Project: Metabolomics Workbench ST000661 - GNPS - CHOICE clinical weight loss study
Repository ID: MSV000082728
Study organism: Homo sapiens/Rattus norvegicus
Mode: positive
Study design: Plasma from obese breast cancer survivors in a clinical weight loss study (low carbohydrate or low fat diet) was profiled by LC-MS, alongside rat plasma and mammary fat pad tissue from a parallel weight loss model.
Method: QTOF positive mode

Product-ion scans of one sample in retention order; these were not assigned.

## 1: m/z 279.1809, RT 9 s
strong (>30%): 149.0230 201.0460
medium (5-30%): 98.9761 158.9961 159.0330 205.0860
weak (<5%): 121.0282 173.0522 219.0175

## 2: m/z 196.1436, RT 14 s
strong (>30%): 116.9681 117.9717
medium (5-30%): 88.9386 113.9507 114.9517 115.9559 134.9787 154.0975 154.9773 196.1441

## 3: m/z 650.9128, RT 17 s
strong (>30%): 89.0613 133.0858 177.1119 221.1385
medium (5-30%): 87.0458 124.0813 146.0940 265.1652 267.1714 650.9127

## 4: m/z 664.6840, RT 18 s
strong (>30%): 89.0612 133.0860 177.1117 221.1390
medium (5-30%): 87.0454 124.0808 146.0935 199.1252 265.1651 267.1716

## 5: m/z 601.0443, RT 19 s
strong (>30%): 89.0607 133.0857 177.1115 601.0425
medium (5-30%): 221.1369 265.1638 267.1714 595.3643 598.0468 598.2158

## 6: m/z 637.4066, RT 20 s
strong (>30%): 89.0610 133.0856 177.1113 221.1374 637.4011
medium (5-30%): 124.0809 265.1652 267.1715 620.3199 634.5588

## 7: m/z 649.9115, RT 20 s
strong (>30%): 89.0610 133.0856 177.1114 649.9117
medium (5-30%): 87.0445 175.0960 221.1384 265.1626 644.0545 645.6572

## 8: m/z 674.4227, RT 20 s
strong (>30%): 89.0614 133.0852 177.1108 221.1385 674.4220
medium (5-30%): 265.1648 267.1698 353.2183 371.2320 671.4231

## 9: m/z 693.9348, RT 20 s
strong (>30%): 89.0613 133.0860 177.1117 689.6845 693.9391
medium (5-30%): 221.1376 265.1672 267.1679 309.1922 397.2447

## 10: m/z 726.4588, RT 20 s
strong (>30%): 89.0613 133.0856 177.1116 726.4559
medium (5-30%): 221.1376 265.1667 267.1718 503.3090 708.1518 723.4620

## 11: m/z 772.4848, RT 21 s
strong (>30%): 772.4862
medium (5-30%): 89.0614 133.0863 177.1116 766.8083
weak (<5%): 221.1371 267.1688 397.2431 769.7836 770.0225

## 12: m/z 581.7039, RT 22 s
strong (>30%): 576.0304 581.7037
medium (5-30%): 89.0611 133.0853 177.1109 221.1386 265.1647 309.1886
weak (<5%): 353.2176 570.3535
